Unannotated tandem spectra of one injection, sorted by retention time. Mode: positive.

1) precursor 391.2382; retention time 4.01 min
mz           RA
391.2373     100
349.1881     11
389.2267     8
129.0429     2
145.0773     2
227.0453     2
172.9890     2
105.0424     2
220.0546     2
347.1809     2

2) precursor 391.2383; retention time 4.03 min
mz           RA
391.2380     100
349.1875     11
389.2206     5
350.1906     3
105.0452     2
129.0456     2
159.0614     2
298.2263     2
180.9084     1
95.0581      1

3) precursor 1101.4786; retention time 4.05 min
mz           RA
336.1812     100
354.1950     91
500.0984     90
498.0996     79
467.2828     79
243.0974     76
215.1022     39
468.2838     29
499.1032     27
337.1883     21

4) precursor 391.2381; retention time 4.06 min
mz           RA
391.2380     100
349.1921     11
389.2249     5
389.1834     4
143.0604     3
117.0461     3
159.0577     3
121.0744     3
175.0920     3
171.0966     3

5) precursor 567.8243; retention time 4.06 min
mz           RA
140.0838     100
168.0816     87
150.0689     71
334.1666     63
181.1140     30
465.2804     27
136.0881     23
507.2589     23
523.2192     22
293.0437     20

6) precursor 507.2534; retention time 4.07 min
mz           RA
507.2533     100
262.1008     2
185.0224     1
345.1963     1
263.1068     1

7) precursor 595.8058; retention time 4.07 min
mz           RA
503.2496     100
503.7507     68
308.1496     55
142.0633     47
376.7119     33
227.9857     28
114.0655     26
215.1017     26
168.0808     25
421.2381     25

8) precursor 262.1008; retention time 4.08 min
mz           RA
130.9772     100
148.9883     59
98.9461      28
156.0138     23
167.0008     22
160.9917     15
191.0032     14
227.0060     13
140.9626     12
172.9910     12

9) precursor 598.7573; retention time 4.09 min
mz           RA
503.2489     100
503.7506     58
308.1494     57
142.0635     56
114.0654     29
376.7124     28
504.2526     26
229.9837     26
170.0759     24
227.9860     24

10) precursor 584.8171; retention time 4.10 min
mz           RA
140.0838     100
168.0814     93
334.1668     65
150.0691     59
215.1014     32
447.2542     28
482.2777     19
170.0763     17
186.0933     16
352.1784     16

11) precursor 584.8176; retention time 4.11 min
mz           RA
140.0839     100
168.0813     90
334.1668     65
150.0693     57
215.1011     32
447.2550     24
482.2775     18
170.0762     18
352.1784     17
436.2390     16

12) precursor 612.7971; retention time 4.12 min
mz           RA
520.2419     100
520.7433     61
612.7962     22
521.2448     19
150.0690     7
521.7455     5
461.7006     5
308.1187     4

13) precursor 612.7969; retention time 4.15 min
mz           RA
520.2424     100
520.7438     63
612.7971     21
521.2450     20
150.0691     8
521.7460     5
461.7008     5
308.1193     5

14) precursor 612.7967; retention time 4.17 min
mz           RA
520.2424     100
520.7440     62
612.7972     21
521.2449     19
150.0694     8
461.7015     5
308.1196     5
521.7462     5

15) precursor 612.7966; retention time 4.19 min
mz           RA
520.2423     100
520.7441     62
612.7972     21
521.2452     20
150.0694     8
461.7014     5
521.7457     5
308.1200     4

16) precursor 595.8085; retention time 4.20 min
mz           RA
140.0839     100
168.0816     92
334.1672     67
150.0693     60
215.1015     34
482.2777     28
447.2549     27
436.2391     20
170.0765     19
352.1787     17

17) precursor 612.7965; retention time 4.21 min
mz           RA
520.2423     100
520.7438     62
612.7971     21
521.2449     20
150.0692     8
308.1195     5
461.7005     5
521.7461     5

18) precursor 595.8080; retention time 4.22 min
mz           RA
140.0840     100
168.0815     86
334.1667     62
150.0693     59
215.1014     31
447.2549     24
482.2780     23
170.0766     19
436.2395     17
186.0937     17

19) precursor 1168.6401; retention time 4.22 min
mz           RA
334.1666     100
168.0812     76
436.2386     63
420.1866     36
632.3652     36
519.2789     27
140.0838     24
733.3945     23
335.1694     19
437.2411     17

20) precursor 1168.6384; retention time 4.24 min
mz           RA
334.1664     100
436.2386     67
168.0810     66
632.3651     37
420.1863     31
140.0840     28
519.2798     26
437.2429     22
335.1704     18
1168.6384    17

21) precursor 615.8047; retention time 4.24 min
mz           RA
520.2416     100
520.7432     66
521.2440     28
612.7968     16
613.2974     14
150.0690     12
615.8036     9
521.7462     7
613.7980     7
308.1182     6

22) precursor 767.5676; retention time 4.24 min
mz           RA
767.5669     100
520.2415     8
520.7440     7
612.7953     4
613.2941     3
437.1897     3
150.0697     2
511.2317     2
613.8054     2
168.0864     2

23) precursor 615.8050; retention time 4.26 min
mz           RA
520.2414     100
520.7428     63
521.2447     25
612.7968     15
150.0690     15
613.2968     13
308.1194     9
521.7448     9
613.7987     8
615.8049     7

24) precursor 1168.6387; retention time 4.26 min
mz           RA
334.1667     100
436.2385     68
168.0814     62
632.3646     41
140.0842     24
519.2783     23
420.1871     22
335.1688     18
633.3688     18
437.2404     18

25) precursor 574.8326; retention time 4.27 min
mz           RA
150.0680     100
168.0814     95
140.0840     93
334.1669     74
472.7924     25
559.3194     24
251.1223     22
181.1132     22
186.0903     22
274.1325     21

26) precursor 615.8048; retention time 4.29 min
mz           RA
520.2410     100
520.7435     69
521.2440     30
612.7964     14
150.0697     13
615.8048     13
613.2974     12
521.7451     8
308.1195     8
461.6998     7

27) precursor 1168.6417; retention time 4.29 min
mz           RA
334.1664     100
436.2378     66
168.0809     48
632.3652     35
420.1870     26
519.2767     24
437.2450     21
633.3682     18
335.1690     16
386.2002     16

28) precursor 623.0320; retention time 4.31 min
mz           RA
623.0323     100
540.0040     83
477.9855     32
558.0146     25
475.9900     18
393.9643     18
455.9821     17
413.9713     12
415.9661     11
331.9438     10

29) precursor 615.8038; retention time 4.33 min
mz           RA
520.2422     100
520.7424     62
521.2453     26
612.7967     15
150.0694     14
613.2997     10
615.8076     9
613.7997     8
308.1200     7
521.7454     6

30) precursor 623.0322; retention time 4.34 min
mz           RA
623.0323     100
540.0043     89
477.9860     35
558.0148     32
393.9639     21
475.9900     20
455.9833     16
413.9711     13
415.9660     12
541.0056     12

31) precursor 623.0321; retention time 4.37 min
mz           RA
623.0319     100
540.0045     84
477.9854     31
558.0157     25
475.9898     18
393.9637     18
455.9832     16
413.9701     12
541.0073     9
415.9674     9

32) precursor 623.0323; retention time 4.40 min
mz           RA
623.0322     100
540.0038     79
477.9841     29
558.0156     26
475.9896     16
393.9648     16
455.9828     15
413.9707     11
415.9678     10
541.0070     9

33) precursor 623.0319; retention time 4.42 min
mz           RA
623.0319     100
540.0039     86
477.9854     34
558.0156     29
475.9892     20
393.9639     19
455.9837     19
415.9668     12
541.0069     11
413.9713     11

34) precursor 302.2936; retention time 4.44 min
mz           RA
302.2949     100
130.9765     20
284.2817     17
106.0616     13
88.0441      5
148.9904     4
258.2617     3
152.8673     3
224.1352     3
84.9270      3

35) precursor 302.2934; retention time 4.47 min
mz           RA
302.2931     100
284.2817     15
148.9860     11
106.0602     10
159.0927     10
150.9854     9
130.9791     8
172.1011     8
133.0797     6
175.1284     6

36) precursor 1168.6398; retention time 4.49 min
mz           RA
334.1670     100
436.2395     93
168.0821     74
420.1876     52
140.0839     45
632.3614     33
733.3922     31
519.2822     30
251.1217     26
437.2444     21

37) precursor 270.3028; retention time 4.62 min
mz           RA
270.3029     100
186.2026     34
187.2074     6
84.9312      4
130.9775     3
131.9521     2
102.0983     2
132.9029     2
150.9803     2
131.0606     2

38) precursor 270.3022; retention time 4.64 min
mz           RA
270.3023     100
186.2025     31
184.1849     5
187.2042     2

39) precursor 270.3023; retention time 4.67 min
mz           RA
270.3024     100
186.2025     39
187.2066     4
184.1865     3
102.0998     2
85.0722      2

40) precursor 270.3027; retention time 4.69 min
mz           RA
270.3019     100
186.2026     31
184.1879     6
187.2051     5
85.0712      2
102.1005     2
160.8992     2
97.9643      1
136.9514     1
224.9180     1

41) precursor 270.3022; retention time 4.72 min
mz           RA
270.3032     100
186.2023     43
184.1897     3
187.2055     3
206.9083     2
158.9065     2
84.9282      2
225.9991     2
186.9007     2
150.9533     2

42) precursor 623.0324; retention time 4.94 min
mz           RA
623.0322     100
540.0045     79
477.9850     31
558.0157     27
393.9644     18
475.9901     17
455.9834     14
413.9699     12
415.9659     10
541.0056     9

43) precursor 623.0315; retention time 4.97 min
mz           RA
623.0314     100
540.0040     86
477.9848     33
558.0150     27
393.9632     19
475.9898     18
455.9820     17
413.9701     11
415.9663     11
541.0076     10

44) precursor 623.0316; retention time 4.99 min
mz           RA
623.0317     100
540.0040     85
477.9857     33
558.0154     29
393.9633     19
475.9894     17
455.9834     15
413.9710     13
415.9671     12
331.9432     10

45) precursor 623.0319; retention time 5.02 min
mz           RA
623.0320     100
540.0031     77
477.9850     31
558.0143     24
475.9890     18
393.9631     18
455.9836     14
413.9701     12
415.9654     11
541.0065     9

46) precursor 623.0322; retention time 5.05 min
mz           RA
623.0316     100
540.0043     88
477.9854     35
558.0150     29
475.9901     20
393.9644     19
455.9829     18
413.9708     13
415.9668     11
541.0079     10

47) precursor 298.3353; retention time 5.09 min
mz           RA
298.3346     100
186.2012     71
158.9073     17
119.0602     15
176.9151     9
95.0579      8
254.2646     8
143.0639     7
159.1004     6
162.9010     6

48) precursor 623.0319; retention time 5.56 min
mz           RA
623.0323     100
540.0043     84
477.9851     31
558.0156     26
475.9899     18
393.9632     17
455.9828     17
413.9708     13
415.9668     11
331.9445     10

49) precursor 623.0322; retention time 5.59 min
mz           RA
623.0329     100
540.0042     89
477.9849     33
558.0155     27
475.9899     20
455.9826     18
393.9634     18
415.9666     11
331.9428     10
413.9710     10

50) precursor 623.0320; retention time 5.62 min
mz           RA
623.0313     100
540.0038     81
477.9848     30
558.0144     30
475.9897     19
393.9638     18
455.9821     17
413.9709     13
331.9435     12
415.9662     10

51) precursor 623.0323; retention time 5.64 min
mz           RA
623.0316     100
540.0039     87
477.9853     31
558.0159     27
475.9894     19
393.9642     18
455.9824     15
415.9661     13
413.9706     11
541.0067     9

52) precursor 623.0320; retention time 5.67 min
mz           RA
623.0317     100
540.0037     83
477.9855     31
558.0159     28
455.9827     20
393.9640     19
475.9890     19
415.9657     12
331.9445     10
413.9707     10

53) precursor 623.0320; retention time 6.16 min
mz           RA
623.0317     100
540.0046     84
477.9865     34
558.0145     31
393.9636     16
475.9889     16
455.9833     14
415.9659     12
413.9695     10
541.0063     10

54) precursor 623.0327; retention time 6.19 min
mz           RA
623.0312     100
540.0040     89
477.9852     31
558.0154     28
475.9900     19
393.9637     19
455.9818     17
413.9727     12
331.9446     12
415.9662     12

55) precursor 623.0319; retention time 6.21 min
mz           RA
623.0320     100
540.0035     91
477.9842     33
558.0149     29
393.9628     21
475.9896     21
455.9826     18
413.9702     14
415.9661     12
541.0078     10

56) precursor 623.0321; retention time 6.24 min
mz           RA
623.0315     100
540.0036     86
477.9852     29
558.0149     27
475.9894     17
455.9821     16
393.9634     15
415.9664     11
413.9708     11
331.9444     10

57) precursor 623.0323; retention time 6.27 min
mz           RA
623.0319     100
540.0043     83
477.9858     30
558.0155     28
393.9637     19
475.9898     18
455.9828     16
413.9690     12
415.9668     12
331.9438     11

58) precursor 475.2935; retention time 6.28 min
mz           RA
251.0323     100
307.0992     94
363.1643     83
364.1662     33
308.1049     10
157.0624     9
252.0363     8
253.0331     6
147.0939     5
200.9349     5

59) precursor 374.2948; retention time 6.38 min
mz           RA
374.2966     100
100.9440     11
331.9425     6
247.9175     6
145.0805     5
372.1744     5
160.9039     5

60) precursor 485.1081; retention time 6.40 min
mz           RA
485.1088     100
90.9489      3
181.0678     3

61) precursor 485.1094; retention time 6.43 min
mz           RA
485.1075     100
227.0272     2

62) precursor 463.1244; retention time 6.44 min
mz           RA
225.0267     100
299.0502     97
223.0485     56
281.0385     44
300.0510     30
301.0452     27
284.9962     20
282.0394     19
224.0487     18
226.0273     18

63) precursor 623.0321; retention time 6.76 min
mz           RA
623.0322     100
540.0039     81
477.9843     31
558.0151     28
393.9639     20
455.9825     17
475.9889     16
413.9712     11
415.9655     11
541.0062     9

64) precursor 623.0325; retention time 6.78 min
mz           RA
623.0317     100
540.0043     81
477.9861     30
558.0159     25
475.9891     19
393.9642     18
455.9834     17
331.9446     11
413.9702     11
415.9670     11

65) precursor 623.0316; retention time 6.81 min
mz           RA
623.0314     100
540.0038     88
477.9854     33
558.0152     29
393.9632     20
475.9898     19
455.9829     18
413.9703     12
331.9437     11
415.9653     11

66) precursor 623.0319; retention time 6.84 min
mz           RA
623.0316     100
540.0041     81
477.9851     32
558.0148     28
393.9638     17
475.9892     16
455.9822     14
415.9669     11
413.9707     11
541.0061     9

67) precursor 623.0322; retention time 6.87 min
mz           RA
623.0324     100
540.0045     90
477.9850     32
558.0150     26
393.9633     20
475.9890     18
455.9837     17
413.9708     13
415.9667     11
541.0064     9

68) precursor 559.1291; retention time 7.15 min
mz           RA
559.1284     100
158.9440     4
226.9393     3
184.8691     3

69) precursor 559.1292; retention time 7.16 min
mz           RA
559.1293     100
158.9503     1
225.0472     1
160.8816     1
238.9108     1

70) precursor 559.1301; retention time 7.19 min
mz           RA
559.1294     100
184.8677     1
299.0482     1
284.9993     1
225.0441     1
357.0567     1

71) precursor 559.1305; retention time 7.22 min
mz           RA
559.1289     100
184.8675     3
200.9352     3
164.9040     2

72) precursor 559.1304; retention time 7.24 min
mz           RA
559.1279     100
158.9441     3
128.9324     3
194.9175     3
174.9369     3

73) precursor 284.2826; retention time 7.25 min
mz           RA
284.2812     100
88.0458      12
240.2547     6
95.0581      5
83.0566      4
134.0758     4
116.0872     4
186.1651     4
197.0986     3

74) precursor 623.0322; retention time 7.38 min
mz           RA
623.0312     100
540.0040     81
477.9855     35
558.0149     26
393.9631     17
455.9835     17
475.9888     16
413.9717     11
415.9654     11
331.9442     9

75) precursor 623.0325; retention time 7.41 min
mz           RA
623.0327     100
540.0036     78
477.9855     30
558.0149     26
475.9900     18
393.9644     18
455.9831     16
415.9657     12
413.9694     12
331.9440     10

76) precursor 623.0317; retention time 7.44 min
mz           RA
623.0323     100
540.0047     84
477.9864     33
558.0156     29
475.9895     19
393.9642     19
455.9830     16
413.9696     14
415.9665     11
331.9450     11

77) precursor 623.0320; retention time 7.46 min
mz           RA
623.0325     100
540.0037     77
477.9849     28
558.0158     25
475.9902     16
393.9626     15
455.9819     14
413.9702     12
415.9664     11
351.9514     8

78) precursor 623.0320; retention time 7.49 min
mz           RA
623.0315     100
540.0037     82
477.9857     37
558.0142     29
475.9892     21
455.9823     17
393.9633     16
415.9669     12
413.9710     11
331.9456     10

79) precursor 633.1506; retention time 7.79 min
mz           RA
633.1473     100
184.8702     8
226.9341     5
284.8021     4
357.0514     3
244.8314     2
437.1851     2
200.9328     2
355.1793     2
217.0263     2

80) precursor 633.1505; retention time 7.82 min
mz           RA
633.1498     100
357.0629     2
299.0482     1
184.8732     1
284.8068     1
294.8546     1
356.0654     1
223.0470     1
355.0581     1

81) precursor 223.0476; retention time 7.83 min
mz           RA
207.0156     100
208.9950     89
190.9820     69
197.9544     17
184.1871     16
191.9826     14
160.0934     14
176.9694     14
189.0051     14

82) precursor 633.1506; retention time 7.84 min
mz           RA
633.1492     100
184.8716     4
222.9628     1
365.6878     1
408.9055     1
492.3979     1

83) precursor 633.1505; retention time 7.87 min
mz           RA
633.1509     100
184.8705     9
294.8523     6
284.8017     5
346.7783     5
347.7831     4
362.8412     3
446.7136     3
356.0597     3

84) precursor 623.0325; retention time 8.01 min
mz           RA
623.0324     100
540.0040     88
477.9862     32
558.0156     28
393.9642     22
475.9902     18
455.9840     16
415.9660     14
413.9707     14
541.0063     11

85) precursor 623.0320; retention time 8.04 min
mz           RA
623.0317     100
540.0044     82
477.9855     29
558.0159     26
393.9644     20
475.9898     16
455.9823     16
415.9666     14
413.9693     11
331.9432     10

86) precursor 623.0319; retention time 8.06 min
mz           RA
623.0317     100
540.0036     80
477.9844     31
558.0145     25
455.9817     17
475.9882     16
393.9637     14
415.9660     11
541.0049     9
413.9710     9

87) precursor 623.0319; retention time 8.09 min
mz           RA
623.0322     100
540.0043     80
477.9852     30
558.0157     26
393.9626     17
475.9898     16
455.9839     15
413.9710     11
415.9657     11
331.9434     8

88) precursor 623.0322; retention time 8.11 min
mz           RA
623.0320     100
540.0037     83
477.9856     30
558.0150     26
393.9625     19
475.9884     19
455.9832     18
331.9438     11
541.0081     11
413.9706     10

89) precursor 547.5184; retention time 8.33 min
mz           RA
210.1678     100
227.1965     22
211.1703     11
184.8689     7

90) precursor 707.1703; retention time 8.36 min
mz           RA
707.1707     100
184.8706     2
357.0593     2
355.0614     1
284.8011     1
358.0627     1
446.7063     1
226.0290     1
225.0443     1
356.0604     1

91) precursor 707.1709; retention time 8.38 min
mz           RA
707.1723     100
284.8018     3
446.7086     2
357.0562     2
200.9368     2
355.0592     2
184.8736     2
356.0585     2
359.0225     2
80.9172      1

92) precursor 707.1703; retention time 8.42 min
mz           RA
707.1680     100
284.8015     21
200.9352     11
446.7094     6
369.7916     6
324.7981     6
219.0110     5

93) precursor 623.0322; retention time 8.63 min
mz           RA
623.0320     100
540.0035     95
477.9850     34
558.0158     29
393.9624     19
455.9813     16
475.9890     16
415.9664     13
541.0064     12
413.9712     11

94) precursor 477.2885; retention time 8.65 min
mz           RA
253.0293     100
309.0936     60
254.0298     25
365.1588     20
310.0993     17
184.8696     12
271.0454     10
176.9888     7
461.2570     7
147.0922     5

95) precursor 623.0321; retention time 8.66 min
mz           RA
623.0323     100
540.0040     94
477.9855     37
558.0143     30
393.9635     21
475.9888     18
455.9829     18
413.9712     14
415.9651     12
331.9441     10

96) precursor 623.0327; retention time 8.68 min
mz           RA
623.0319     100
540.0035     79
477.9854     28
558.0153     28
393.9632     17
475.9905     16
455.9822     13
415.9666     12
541.0059     11
413.9716     10

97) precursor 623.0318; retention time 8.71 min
mz           RA
623.0320     100
540.0034     77
477.9862     33
558.0132     30
475.9901     19
455.9815     17
393.9634     16
413.9698     12
415.9671     10
541.0051     9

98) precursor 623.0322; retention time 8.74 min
mz           RA
623.0317     100
540.0032     86
477.9854     37
558.0160     28
393.9632     19
475.9886     19
455.9829     19
413.9695     15
415.9649     11
331.9436     10

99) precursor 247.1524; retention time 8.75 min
mz           RA
124.0612     100
148.0647     28
107.0358     15
83.0312      11
189.0919     7
213.0971     6

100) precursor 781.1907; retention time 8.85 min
mz           RA
781.1904     100
284.8038     4
355.0615     4
357.0572     3
358.0611     3
184.8691     2
359.0198     2
373.0848     2
302.8179     2
356.0656     2

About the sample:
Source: Cyanobacteria
MS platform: maXis
Method: C18 reversed phase, ESI, maXis Q-TOF
Dataset: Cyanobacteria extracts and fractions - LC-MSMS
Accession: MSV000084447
